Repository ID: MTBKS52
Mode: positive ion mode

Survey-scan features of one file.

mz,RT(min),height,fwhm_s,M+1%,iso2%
660.639,17.28,8.9e1,4,-,-
596.603,17.30,1.2e2,8,-,-
609.603,17.30,9.6e1,20,-,-
605.566,17.30,8.3e1,21,-,-
579.556,17.32,7.7e1,12,-,-
421.324,17.34,2.2e2,12,27,-
430.912,17.34,1.3e2,11,-,-
538.531,17.34,9.5e1,5,-,-
678.667,17.34,8.6e1,9,-,-
158.963,17.36,1.0e2,23,-,-
638.648,17.36,9.1e1,10,-,-
674.642,17.36,7.7e1,7,69,-
636.627,17.38,1.2e2,20,-,-
660.630,17.38,9.3e1,21,-,-
362.925,17.38,8.0e1,18,-,-
619.587,17.38,7.9e1,3,-,-
576.540,17.39,1.1e2,30,-,-
562.530,17.39,9.8e1,5,-,-
676.668,17.39,8.9e1,4,-,-
664.668,17.39,8.8e1,6,-,-
775.526,17.39,7.6e1,3,55,-
592.569,17.39,1.5e2,34,61,-
421.327,17.39,1.3e2,5,-,-
550.528,17.39,1.0e2,2,-,-
538.521,17.40,9.1e1,6,-,-
607.587,17.40,8.5e1,8,-,-
637.626,17.40,7.8e1,4,-,-
664.657,17.41,9.6e1,23,-,-
588.536,17.41,9.1e1,22,-,-
619.576,17.41,8.5e1,5,-,-
430.907,17.42,1.1e2,4,-,-
548.499,17.42,8.2e1,4,-,-
678.676,17.42,8.1e1,8,50,-
226.950,17.43,2.0e2,24,-,-
620.602,17.43,1.4e2,22,-,-
618.583,17.43,1.3e2,27,-,-
580.572,17.43,1.3e2,18,-,-
636.635,17.43,1.2e2,15,-,-
574.525,17.43,7.7e1,16,-,-
630.584,17.44,1.0e2,25,-,-
568.565,17.44,1.0e2,23,-,-
538.530,17.44,9.8e1,5,-,-
622.614,17.45,1.4e2,16,-,-
554.556,17.45,1.0e2,5,-,-
621.591,17.45,8.0e1,4,-,-
548.508,17.45,9.2e1,17,-,-
658.609,17.45,8.4e1,6,-,-
666.668,17.46,7.9e1,5,-,-
865.491,17.47,9.3e2,4,50,-
793.408,17.47,2.3e2,4,-,-
1001.469,17.47,1.3e2,6,62,-
747.411,17.47,1.1e2,4,-,-
797.475,17.48,1.2e4,2,-,-
798.503,17.48,8.6e3,3,32,8
771.452,17.48,2.0e3,3,45,14
792.549,17.48,1.9e3,3,54,20
1572.021,17.48,1.8e3,2,92,49
731.422,17.48,1.4e3,3,41,-
691.390,17.48,1.1e3,4,42,12
806.561,17.48,7.1e2,3,47,-
753.394,17.48,4.6e2,4,44,-
813.478,17.48,3.7e2,4,51,26
613.475,17.48,3.7e2,3,-,-
820.580,17.48,2.7e2,3,42,-
766.474,17.48,1.7e2,2,-,-
843.508,17.48,1.5e2,4,-,-
725.398,17.48,1.5e2,4,-,-
1640.012,17.48,1.4e2,3,94,-
805.458,17.48,1.2e2,5,-,-
748.428,17.48,1.0e2,4,-,-
787.424,17.48,9.6e1,4,-,-
904.507,17.48,9.0e1,6,-,-
691.393,17.49,1.0e3,4,44,13
833.453,17.49,2.2e2,4,42,-
933.478,17.49,1.1e2,4,-,-
839.451,17.49,8.8e1,4,52,21
646.616,17.51,1.1e2,42,-,-
536.512,17.51,9.4e1,9,-,-
602.545,17.51,8.9e1,3,-,-
658.614,17.51,8.3e1,13,-,-
550.521,17.52,1.0e2,15,-,-
526.522,17.52,8.7e1,18,-,-
674.648,17.52,8.6e1,11,60,-
652.667,17.52,7.9e1,4,-,-
566.555,17.53,1.2e2,9,-,-
961.571,17.53,9.8e1,4,-,-
524.508,17.53,7.6e1,23,-,-
608.600,17.54,1.5e2,34,-,-
632.602,17.54,1.1e2,10,-,-
596.590,17.54,1.1e2,6,-,-
662.645,17.54,1.0e2,8,-,-
158.965,17.54,9.9e1,4,-,-
690.669,17.54,7.9e1,15,-,-
622.614,17.55,1.2e2,8,-,-
590.554,17.55,1.1e2,8,-,-
644.598,17.55,9.9e1,18,-,-
540.544,17.55,9.2e1,14,-,-
621.601,17.55,8.8e1,34,-,-
564.540,17.56,1.1e2,21,58,-
676.654,17.56,8.8e1,11,-,-
171.182,17.59,1.0e2,3,-,-
662.641,17.62,9.3e1,9,-,-
594.582,17.63,1.2e2,5,-,-
430.910,17.64,2.5e2,12,-,-
158.962,17.64,1.7e2,15,-,-
596.608,17.64,9.0e1,5,-,-
226.949,17.65,3.3e2,16,-,-
467.096,17.65,1.8e2,4,-,-
702.858,17.65,1.5e2,9,-,-
634.868,17.65,1.5e2,10,-,-
362.923,17.65,1.5e2,13,-,-
838.827,17.65,1.2e2,9,-,-
974.809,17.65,8.9e1,8,-,-
1042.795,17.65,7.8e1,4,-,-
770.837,17.66,1.5e2,10,-,-
498.895,17.66,1.4e2,9,-,-
906.819,17.66,1.0e2,9,-,-
688.666,17.66,7.7e1,12,-,-
566.880,17.67,1.4e2,8,-,-
620.596,17.67,1.2e2,6,-,-
638.641,17.67,9.2e1,15,-,-
538.528,17.67,8.9e1,7,-,-
580.572,17.69,1.2e2,8,-,-
633.604,17.69,8.2e1,8,-,-
594.589,17.70,1.2e2,7,-,-
554.554,17.70,8.9e1,12,-,-
550.526,17.72,9.5e1,4,-,-
676.666,17.72,8.8e1,11,-,-
634.617,17.72,1.4e2,38,-,-
607.582,17.72,9.7e1,14,-,-
590.558,17.73,1.1e2,10,-,-
648.636,17.74,1.1e2,6,-,-
664.666,17.74,8.7e1,7,-,-
622.616,17.75,1.4e2,8,-,-
632.598,17.75,1.2e2,12,-,-
576.539,17.75,1.0e2,12,-,-
536.511,17.75,8.7e1,6,-,-
678.666,17.75,8.2e1,8,-,-
608.602,17.76,1.3e2,11,-,-
636.633,17.76,1.2e2,4,-,-
604.567,17.76,1.2e2,21,-,-
662.652,17.76,1.0e2,7,-,-
595.582,17.76,9.6e1,4,-,-
644.598,17.76,8.7e1,10,-,-
540.535,17.76,8.6e1,7,-,-
591.554,17.76,8.1e1,15,-,-
602.548,17.76,8.0e1,10,-,-
581.579,17.76,7.6e1,4,-,-
578.554,17.77,1.2e2,8,-,-
596.598,17.77,1.1e2,10,-,-
605.570,17.77,8.0e1,6,-,-
606.586,17.77,1.3e2,3,-,-
566.553,17.77,1.2e2,14,-,-
582.586,17.77,1.1e2,25,-,-
562.518,17.77,8.4e1,4,-,-
688.652,17.77,7.9e1,3,-,-
144.980,17.79,3.0e2,10,-,-
146.979,17.79,1.6e2,8,-,-
490.809,17.81,7.2e2,2,27,-
449.785,17.81,4.0e2,2,-,-
494.805,17.81,2.8e2,3,-,-
486.815,17.81,2.4e2,3,-,-
445.791,17.81,1.1e2,5,-,-
527.845,17.81,7.8e1,4,-,-
149.951,17.82,3.7e2,2,-,-
303.878,17.82,2.2e2,4,31,-
153.949,17.82,2.1e2,2,-,-
102.030,17.82,2.0e2,2,-,-
115.964,17.82,1.1e2,2,-,-
102.507,17.82,1.1e2,2,-,-
421.790,17.83,1.5e2,3,-,-
223.984,17.83,1.4e2,4,-,-
270.885,17.83,1.3e2,4,-,-
242.882,17.83,1.1e2,6,-,-
169.977,17.84,8.4e1,6,-,-
158.957,17.87,4.3e2,4,-,-
241.881,17.88,4.0e2,6,-,-
213.887,17.88,7.7e1,6,-,-
131.930,17.88,1.5e2,3,-,-
158.957,17.90,5.5e2,11,-,-
199.975,17.90,2.2e2,3,13,-
275.887,17.91,1.5e2,4,21,-
303.883,17.91,9.9e1,4,-,-
112.957,17.91,7.9e1,6,-,-
258.884,17.92,1.6e2,7,-,-
111.979,17.92,1.1e2,9,-,-
141.955,17.93,5.9e2,50,-,-
130.965,17.94,2.7e2,21,10,-
110.016,17.94,2.3e2,17,-,-
234.944,17.97,1.6e2,9,-,-
193.919,17.97,1.4e2,18,-,-
111.974,18.00,1.0e2,8,-,-
154.987,18.01,1.7e2,17,-,-
334.871,18.02,8.6e1,3,-,-
113.959,18.05,6.2e2,29,-,-
111.970,18.10,8.0e1,7,-,-
258.883,18.12,1.1e2,23,-,-
246.862,18.13,1.0e2,8,-,-
246.860,18.17,1.0e2,9,-,-
158.960,18.65,9.3e1,47,-,-
